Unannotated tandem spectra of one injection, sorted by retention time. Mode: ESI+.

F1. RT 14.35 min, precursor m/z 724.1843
157.098	514
157.117	489
175.132	439
186.123	489
203.094	355
251.911	334
317.192	326
371.250	305
379.255	539
380.739	309
409.267	928
409.776	422
410.286	313
437.284	355
438.282	514
458.307	330
496.312	468
496.852	501
525.354	510
526.863	305
534.928	309
563.370	606
564.397	322
685.435	393
686.460	430
706.154	999
706.495	928
706.823	928

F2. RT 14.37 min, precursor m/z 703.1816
117.091	307
175.134	482
186.123	429
233.175	342
331.211	330
351.229	512
380.247	661
380.751	474
389.254	527
409.269	716
409.770	271
429.285	291
438.290	641
438.793	501
447.294	999
467.311	687
467.810	537
496.334	691
496.834	368
505.337	563
525.356	359
525.856	385
554.379	435
563.380	493
621.416	382
622.421	288
679.467	461
680.469	330

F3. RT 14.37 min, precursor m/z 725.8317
157.096	104
215.157	87
351.222	121
356.889	83
389.248	92
397.736	80
409.266	115
438.281	99
451.131	87
467.311	169
468.280	81
487.339	85
505.337	102
554.954	85
559.768	96
563.372	103
603.886	88
631.405	84
679.477	137
706.151	477
706.401	84
706.488	574
706.657	79
706.822	522
707.145	89
707.155	205
723.688	83
725.836	999

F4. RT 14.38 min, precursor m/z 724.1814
115.077	329
137.107	221
186.124	353
233.122	218
233.175	369
251.126	234
260.126	224
262.018	243
331.223	332
371.238	224
409.272	510
426.241	255
438.289	304
438.796	329
447.297	381
496.324	347
496.837	335
505.340	221
525.341	298
554.384	314
563.371	403
621.434	277
691.468	289
706.155	999
706.483	350
706.823	639
706.836	486
707.153	347

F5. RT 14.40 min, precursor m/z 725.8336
115.076	70
175.072	107
186.120	139
197.117	77
215.152	93
257.159	88
266.837	75
351.233	89
380.247	84
409.269	73
447.309	152
448.299	96
467.305	82
468.311	90
496.341	119
496.842	77
525.342	96
612.925	105
621.421	73
679.438	83
705.663	72
706.154	410
706.483	228
706.818	139
706.840	204
707.158	77
707.480	128
725.832	999

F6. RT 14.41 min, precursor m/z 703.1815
117.091	281
157.103	496
175.132	464
186.124	386
233.179	327
244.166	300
351.226	536
371.241	375
380.246	583
380.751	303
387.233	329
389.252	630
409.266	721
438.288	999
438.789	543
447.297	819
448.299	306
467.313	777
467.814	499
496.334	486
496.834	376
505.335	450
525.352	445
525.855	470
554.872	356
563.379	484
621.421	459
679.459	519

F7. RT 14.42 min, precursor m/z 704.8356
117.092	271
157.105	276
175.133	334
186.123	319
313.201	247
351.226	520
371.240	345
380.245	517
389.253	631
409.274	502
409.768	412
438.287	999
438.790	391
447.294	877
467.310	470
467.808	446
468.312	388
496.335	753
505.339	540
506.340	316
525.354	793
525.853	309
554.373	318
563.379	405
612.414	282
621.422	537
679.464	485
680.467	251

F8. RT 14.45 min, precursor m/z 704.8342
117.092	493
175.133	318
186.123	531
313.198	316
342.220	371
351.725	391
371.245	493
380.246	499
380.751	416
389.249	757
409.265	793
409.768	499
438.290	848
438.790	403
447.294	805
467.312	916
467.810	288
496.324	685
496.827	764
505.337	659
506.347	276
525.350	503
554.375	285
563.378	678
621.419	689
622.424	376
679.461	999
680.460	349

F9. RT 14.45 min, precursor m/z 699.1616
157.102	484
186.123	616
215.145	488
331.208	334
351.225	369
371.244	423
380.248	456
380.749	341
389.254	578
409.270	751
409.773	333
429.284	348
438.288	999
438.785	390
439.281	228
447.296	876
448.298	229
467.305	585
467.814	463
496.332	368
505.336	374
525.348	529
554.363	233
554.876	365
563.373	272
583.386	278
621.418	248
680.468	282

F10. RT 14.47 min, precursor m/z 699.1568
117.092	575
157.100	460
186.125	612
313.197	475
331.210	301
351.729	280
371.243	306
380.246	874
389.254	465
408.263	282
409.265	945
409.769	283
438.291	999
438.785	652
439.295	280
447.290	830
467.313	615
467.811	472
496.330	772
496.827	538
505.331	676
525.347	652
554.367	318
563.378	433
583.393	419
603.394	322
621.424	332
679.466	543

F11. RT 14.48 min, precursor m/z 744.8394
121.028	999
179.071	663
197.122	380
273.191	380
321.709	355
362.902	336
370.106	389
425.222	389
438.280	730
447.297	360
460.760	351
486.554	355
496.317	476
498.806	375
568.354	399
583.903	341
621.418	355
661.467	466
679.464	456
700.150	668
706.139	351
706.470	384
706.813	639
725.845	355
726.145	490
726.505	428
741.244	336
742.154	413

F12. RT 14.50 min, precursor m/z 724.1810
186.127	733
351.218	392
351.730	481
379.248	355
380.247	621
389.253	778
409.270	848
438.287	579
439.295	358
447.300	772
448.300	355
466.307	361
467.312	898
487.348	341
496.332	523
496.828	495
503.319	339
505.338	518
525.353	999
525.853	347
553.359	339
554.382	652
563.376	395
612.914	428
621.411	453
679.459	744
706.154	481
706.485	845

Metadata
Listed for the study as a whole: Homo sapiens, Rattus norvegicus
Acquired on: maXis
Preparation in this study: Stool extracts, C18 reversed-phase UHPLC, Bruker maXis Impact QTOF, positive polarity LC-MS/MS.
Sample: material: stool; method: C18 RP-UHPLC, positive mode, Bruker maXis Impact
Dataset: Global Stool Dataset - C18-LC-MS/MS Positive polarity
